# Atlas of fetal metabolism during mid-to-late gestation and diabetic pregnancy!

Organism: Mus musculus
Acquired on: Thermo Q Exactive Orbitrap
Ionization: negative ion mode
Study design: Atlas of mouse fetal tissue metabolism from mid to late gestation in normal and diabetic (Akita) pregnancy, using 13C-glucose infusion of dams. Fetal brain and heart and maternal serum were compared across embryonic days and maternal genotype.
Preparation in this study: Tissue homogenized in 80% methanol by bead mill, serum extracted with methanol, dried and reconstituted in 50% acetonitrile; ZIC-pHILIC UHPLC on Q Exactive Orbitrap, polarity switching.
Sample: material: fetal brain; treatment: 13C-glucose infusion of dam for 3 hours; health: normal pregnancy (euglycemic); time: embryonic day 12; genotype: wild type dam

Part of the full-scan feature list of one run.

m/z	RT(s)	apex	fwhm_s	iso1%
103.9972	1184	1.4e4	211	-
194.9352	1184	1.1e4	20	-
270.8472	1184	1.1e4	31	-
294.8499	1187	2.3e4	31	-
182.9438	1187	2.1e4	42	-
182.9797	1187	2.0e4	52	-
336.8071	1187	1.7e4	38	-
370.8028	1187	1.7e4	27	-
365.9646	1187	1.3e4	49	-
442.7675	1187	1.3e4	28	-
392.7725	1187	1.3e4	24	-
403.9203	1187	1.2e4	24	-
303.9647	1187	1.1e4	31	-
118.0491	1191	2.3e4	143	-
380.8205	1191	2.2e4	42	-
266.8913	1191	1.8e4	31	-
324.8543	1191	1.3e4	56	-
482.7591	1191	1.3e4	14	-
354.8170	1191	1.1e4	20	-
254.8613	1194	4.0e4	45	-
298.8750	1194	3.4e4	31	-
360.8231	1194	2.7e4	32	-
426.8059	1194	1.2e4	21	-
190.8902	1194	1.2e4	17	-
332.8634	1194	1.2e4	28	-
256.8943	1194	1.1e4	31	-
343.9571	1194	1.1e4	28	-
474.7732	1194	1.1e4	25	-
216.9295	1197	4.9e4	39	-
278.8759	1197	3.5e4	28	-
376.7977	1197	2.1e4	35	-
320.8322	1197	2.0e4	32	-
192.9142	1197	1.5e4	25	-
364.8464	1197	1.5e4	24	-
426.7931	1197	1.4e4	28	-
384.8137	1197	1.3e4	14	-
178.9323	1197	1.2e4	35	-
328.8475	1197	1.1e4	35	-
338.8431	1197	1.1e4	14	-
409.9288	1197	9.8e3	18	-
280.8738	1197	9.6e3	21	-
326.8496	1201	6.9e4	31	-
210.9245	1201	5.5e4	46	-
270.8917	1201	5.3e4	39	-
366.8421	1201	2.8e4	25	-
344.8499	1201	2.3e4	57	-
448.7876	1201	2.2e4	25	-
386.8243	1201	1.3e4	25	-
306.0015	1201	1.3e4	53	-
408.8054	1201	1.2e4	18	-
256.8622	1201	1.1e4	18	-
95.0034	1201	1.1e4	49	-
238.8875	1205	4.7e4	57	-
282.9015	1205	2.8e4	39	-
250.9173	1205	2.5e4	39	-
222.9093	1205	2.4e4	25	-
330.8579	1205	2.0e4	60	-
206.9096	1205	1.9e4	46	-
432.8130	1205	1.7e4	25	-
292.8736	1205	1.6e4	35	-
240.9204	1205	1.2e4	49	-
187.9326	1205	1.1e4	46	-
358.8451	1205	9.9e3	18	-
120.9705	1208	1.8e5	492	-
244.9043	1208	1.2e5	42	-
310.8758	1208	5.1e4	60	-
370.8506	1208	2.8e4	60	-
327.9833	1208	1.8e4	53	-
287.9912	1208	1.5e4	32	-
240.8883	1208	1.4e4	39	-
410.8205	1208	1.1e4	42	-
470.8068	1208	1.0e4	18	-
246.9025	1208	9.4e3	42	-
392.8322	1212	2.1e4	63	-
350.8681	1212	1.9e4	53	-
174.9164	1212	1.5e4	63	-
304.8588	1212	1.4e4	53	-
352.8391	1212	1.4e4	53	-
310.8839	1212	1.3e4	35	-
322.8694	1212	1.2e4	74	-
348.8701	1212	1.1e4	35	-
393.9543	1212	1.0e4	70	-
288.8937	1215	2.8e4	174	-
476.8146	1215	1.0e4	39	-
316.8908	1219	1.6e4	164	-
171.9585	1219	1.3e4	194	-
258.9464	1219	1.1e4	149	-
182.8965	1223	4.9e4	14	-
184.8927	1223	1.5e4	119	-
442.8273	1223	1.0e4	77	-
123.9447	1229	2.6e4	21	-
158.9422	1229	2.0e4	156	-
266.9278	1233	2.6e4	160	-
118.9498	1233	1.5e4	176	-
189.9569	1237	1.1e4	160	-
140.9763	1240	9.0e4	183	-
342.8708	1240	1.3e4	163	-
355.8761	1240	9.5e3	156	-
182.9556	1243	6.4e4	164	-
200.9557	1243	6.0e4	163	-
320.8893	1243	1.1e4	146	-
218.8968	1243	9.3e3	24	-
176.9402	1247	2.0e4	160	-
300.9029	1247	1.4e4	159	-
178.9738	1251	2.9e4	164	-
184.9322	1251	2.3e4	129	-
376.8585	1254	3.1e4	173	-
192.9741	1254	1.6e4	139	-
194.9628	1258	2.0e4	153	-
134.9838	1264	6.3e4	163	-
182.9979	1264	1.9e4	88	-
255.9172	1264	1.8e4	159	-
182.9418	1264	1.3e4	49	-
136.9603	1264	9.4e3	156	-
224.9140	1268	1.3e4	166	-
94.9688	1268	1.3e4	125	-
208.9520	1268	9.5e3	135	-
182.9789	1271	2.2e4	38	-
198.9478	1275	1.7e4	163	-
300.9150	1275	1.5e4	153	-
133.0165	1275	1.1e4	184	-
182.9255	1275	9.5e3	21	-
160.9630	1278	2.2e4	164	-
272.9152	1278	1.1e4	125	-
260.9222	1282	1.2e4	150	-
156.9496	1282	1.1e4	56	-
296.8808	1285	1.7e4	205	-
328.8862	1285	1.6e4	125	-
294.9099	1289	4.3e4	163	-
232.9480	1289	2.3e4	150	-
184.9883	1289	2.2e4	156	-
78.9574	1289	1.6e4	239	-
256.9145	1289	1.2e4	159	-
192.9179	1289	9.5e3	149	-
154.9704	1292	3.9e4	157	-
276.8999	1292	2.1e4	170	-
315.8837	1292	1.6e4	183	-
173.9684	1292	1.4e4	167	-
96.9584	1292	1.3e4	207	-
308.0558	1292	9.3e3	132	-
251.9457	1296	2.7e4	173	-
152.9818	1299	2.4e4	153	-
352.8926	1303	1.3e4	153	-
153.0288	1303	9.5e3	128	-
182.8973	1306	4.2e4	42	-
276.9246	1306	1.7e4	160	-
182.9429	1306	1.4e4	45	-
394.8575	1306	1.3e4	159	-
272.9283	1306	9.8e3	143	-
87.0183	1306	9.6e3	285	-
254.9177	1310	1.5e5	173	-
154.9580	1310	5.9e4	167	-
388.8515	1310	1.4e4	177	-
165.9415	1310	1.2e4	153	-
254.9294	1313	2.0e4	150	-
166.0601	1313	1.3e4	130	-
76.9897	1313	1.2e4	170	-
234.9433	1317	3.9e4	163	-
292.9148	1317	2.1e4	143	-
312.9002	1317	1.7e4	156	-
134.9593	1320	4.5e4	184	-
252.9424	1320	2.4e4	163	-
184.9336	1320	2.0e4	75	-
232.9356	1320	1.2e4	169	-
206.9358	1320	1.2e4	153	-
447.9936	1320	1.2e4	176	-
268.9189	1320	1.1e4	135	-
460.8403	1320	1.0e4	156	-
182.9298	1324	4.4e4	21	-
212.9488	1324	1.9e4	149	-
372.8744	1324	1.7e4	163	-
175.0606	1324	1.1e4	138	-
75.9929	1324	9.6e3	149	-
194.9507	1327	1.2e5	163	-
176.9342	1327	6.1e4	170	-
139.0495	1327	1.3e4	145	-
182.9554	1334	6.6e4	21	-
123.9447	1337	3.2e4	17	-
108.0186	1337	1.4e4	97	-
234.9311	1341	1.6e4	169	-
198.9160	1341	1.0e4	135	-
288.0688	1344	1.6e4	156	-
312.9086	1344	1.4e4	146	-
348.8593	1344	1.1e4	135	-
138.0291	1344	9.4e3	139	-
168.9594	1348	3.6e4	160	-
182.9973	1348	2.1e4	33	-
74.0231	1348	1.8e4	253	-
172.9749	1348	1.4e4	135	-
370.8910	1348	1.3e4	142	-
284.0471	1348	1.1e4	146	-
112.0023	1348	1.0e4	34	-
90.9697	1351	2.1e5	188	-
238.9471	1351	1.2e4	128	-
152.9694	1351	9.4e3	145	-
74.9922	1354	6.4e4	184	-
114.9499	1354	4.3e4	187	-
125.0338	1354	3.3e4	121	-
188.9528	1354	1.8e4	132	-
132.9825	1354	1.5e4	128	-
112.9342	1354	1.2e4	163	-
126.0291	1354	1.2e4	233	-
123.0182	1354	1.1e4	184	-
156.9413	1358	1.8e5	160	-
140.9638	1358	1.1e5	160	13
222.9135	1358	1.0e5	159	-
180.9564	1358	8.7e4	159	14
109.0390	1358	6.4e4	128	-
136.0498	1358	3.3e4	100	-
268.0698	1358	2.9e4	128	-
148.9601	1358	2.6e4	132	-
113.0339	1358	2.5e4	205	-
121.0389	1358	2.4e4	263	-
158.9742	1358	2.2e4	160	-
122.0341	1358	2.2e4	110	-
95.0234	1358	1.9e4	142	-
107.0233	1358	1.8e4	79	-
214.9322	1358	1.8e4	118	-
256.8893	1358	1.7e4	135	-
110.0342	1358	1.7e4	135	-
166.0600	1358	1.5e4	121	-
290.0154	1358	1.4e4	128	-
152.0446	1358	1.4e4	93	-
190.9172	1358	1.4e4	90	-
140.0447	1358	1.2e4	107	-
164.0449	1358	1.2e4	107	-
101.0339	1358	1.1e4	174	-
150.0654	1358	1.1e4	135	-
92.0237	1358	1.0e4	90	-
105.0441	1358	9.7e3	107	-
155.0444	1358	9.5e3	201	-
122.9658	1361	2.0e5	187	-
184.9661	1361	1.2e5	201	-
206.9482	1361	6.7e4	183	-
246.9284	1361	6.5e4	159	12
83.0234	1361	5.0e4	93	-
182.9297	1361	3.6e4	47	-
262.9062	1361	3.3e4	135	-
328.8772	1361	3.2e4	31	-
179.0542	1361	2.6e4	212	-
148.0498	1361	2.4e4	106	-
134.0342	1361	2.3e4	104	-
97.0390	1361	2.1e4	142	-
306.8957	1361	1.8e4	156	-
305.9925	1361	1.7e4	135	-
163.0608	1361	1.6e4	125	-
82.0282	1361	1.5e4	138	-
288.8852	1361	1.4e4	159	-
91.0284	1361	1.3e4	114	-
124.0498	1361	1.3e4	118	-
440.0044	1361	1.0e4	24	-
168.9470	1361	9.8e3	135	-
118.0394	1361	9.6e3	114	-
188.9376	1365	1.6e5	183	-
228.9305	1365	1.2e5	176	-
106.0393	1365	8.5e4	127	-
166.9556	1365	6.7e4	183	-
182.9371	1365	6.6e4	69	-
162.9586	1365	4.6e4	44	-
294.9019	1365	3.3e4	44	-
272.0174	1365	2.7e4	190	-
132.0549	1365	2.0e4	110	-
334.8939	1365	1.9e4	33	-
316.0431	1365	1.8e4	44	-
312.9129	1365	1.7e4	17	-
272.9209	1365	1.2e4	23	-
107.0345	1365	1.1e4	155	-
120.0549	1365	1.0e4	100	-
116.9268	1368	2.0e5	33	-
290.0277	1368	5.9e4	124	-
354.8766	1368	5.7e4	176	-
312.0095	1368	5.2e4	54	-
332.8944	1368	3.9e4	173	-
182.8954	1368	3.7e4	17	-
377.9808	1368	2.7e4	37	-
253.1431	1368	1.3e4	27	-
192.9097	1368	1.3e4	20	-
316.8803	1368	1.1e4	145	-
94.9542	1368	9.4e3	47	-
194.9041	1371	1.7e5	30	-
314.8843	1371	8.5e4	183	-
339.1977	1371	6.0e4	23	18
183.0275	1371	4.8e4	54	-
414.8429	1371	3.3e4	30	-
336.8660	1371	3.0e4	183	-
195.9042	1371	2.6e4	30	-
221.1531	1371	2.6e4	20	-
117.9269	1371	2.1e4	30	-
264.1591	1371	2.0e4	26	-
311.2939	1371	1.7e4	45	-
498.8253	1371	1.5e4	26	-
436.8242	1371	1.3e4	37	-
520.8061	1371	1.2e4	34	-
325.1824	1374	2.0e5	23	20
328.9232	1374	1.8e5	183	17
406.9001	1374	1.4e5	30	21
297.1513	1374	9.4e4	20	17
235.1198	1374	6.2e4	23	16
392.8612	1374	4.6e4	30	-
134.9713	1374	3.7e4	62	-
292.1904	1374	3.4e4	20	-
318.9028	1374	3.0e4	20	-
430.8692	1374	1.5e4	16	-
172.9910	1374	1.5e4	37	-
299.2574	1374	1.4e4	20	-
276.1953	1374	1.4e4	20	-
525.9701	1374	1.4e4	40	-
360.8861	1374	1.1e4	91	-
355.9991	1374	1.1e4	30	-
496.8343	1374	9.4e3	56	-
154.9455	1378	1.1e5	26	-
232.9231	1378	1.1e5	23	-
490.8712	1378	1.0e5	23	11
173.9558	1378	8.9e4	26	15
182.9556	1378	7.9e4	62	-
189.1299	1378	7.0e4	23	-
488.8743	1378	6.0e4	20	-
174.9529	1378	6.0e4	26	-
226.1796	1378	3.8e4	52	-
494.8651	1378	3.7e4	20	-
207.0104	1378	2.5e4	30	-
316.9055	1378	2.1e4	16	-
248.1641	1378	2.1e4	20	-
485.1311	1378	2.0e4	20	-
499.1465	1378	1.9e4	17	-
233.9226	1378	1.7e4	27	-
361.2581	1378	1.7e4	20	-
210.9300	1378	1.6e4	23	-
484.8767	1378	1.5e4	59	-
148.9506	1378	1.4e4	17	-
195.1011	1378	1.3e4	37	-
155.9451	1378	1.3e4	23	-
388.8896	1378	1.3e4	41	-
156.9533	1378	1.3e4	47	-
234.1484	1378	1.2e4	20	-
234.9200	1378	1.2e4	16	-
171.9986	1378	1.1e4	45	-
547.9521	1378	1.0e4	92	-
372.9127	1378	9.9e3	27	-
235.1800	1381	1.0e5	23	16
235.9520	1381	5.8e4	34	-
208.9330	1381	3.8e4	27	-
247.1801	1381	3.0e4	20	-
194.9384	1381	2.9e4	44	-
272.8818	1381	2.6e4	30	-
133.0640	1381	2.5e4	20	-
96.9831	1381	2.3e4	144	-
160.0749	1381	2.2e4	16	-
310.9004	1381	2.0e4	27	-
236.1642	1381	1.8e4	23	-
176.8417	1381	1.7e4	16	-
329.2864	1381	1.6e4	27	-
398.8704	1381	1.5e4	142	-
313.9293	1381	1.4e4	34	-
327.9832	1381	1.3e4	50	-
278.1858	1381	1.2e4	17	-
96.9757	1384	8.3e4	230	-
248.9718	1384	4.2e4	17	-
183.0295	1384	3.0e4	69	-
160.9098	1384	2.8e4	27	-
123.9003	1384	2.6e4	45	-
167.1172	1384	2.3e4	30	-
233.1893	1384	2.2e4	13	-
158.9099	1384	2.0e4	37	-
105.9341	1384	2.0e4	40	-
224.9288	1384	1.5e4	142	-
166.0450	1384	1.4e4	65	-
336.3252	1384	1.1e4	34	-
94.9704	1384	1.1e4	28	-
111.0070	1384	9.4e3	316	-
191.0179	1388	5.5e4	45	22
411.0874	1388	5.5e4	63	21
343.0614	1388	3.7e4	59	-
163.1109	1388	2.6e4	20	-
116.9326	1388	2.0e4	146	-
420.8520	1388	1.0e4	35	-
167.0807	1391	1.1e4	28	-
120.0436	1395	2.4e4	31	-
510.8729	1395	1.1e4	66	-
182.9412	1398	1.8e4	54	-
182.9867	1405	8.3e4	25	-
336.8966	1405	6.4e4	175	-
114.9345	1405	4.1e4	153	-
182.9930	1405	3.2e4	42	-
184.9310	1405	3.2e4	104	-
94.9682	1405	2.6e4	25	-
358.8784	1405	2.3e4	160	-
200.9101	1405	1.4e4	97	-
414.8733	1405	1.3e4	53	-
126.9032	1405	1.0e4	95	-
184.9679	1409	1.8e4	54	-
186.9317	1413	2.7e4	118	-
124.0056	1413	1.7e4	72	-
94.9820	1413	1.6e4	59	-
111.0434	1413	1.0e4	46	-
222.0192	1413	9.5e3	74	-
396.0234	1416	4.7e4	125	-
277.9298	1416	2.1e4	200	-
167.0519	1416	1.7e4	83	-
374.0416	1416	1.6e4	150	-
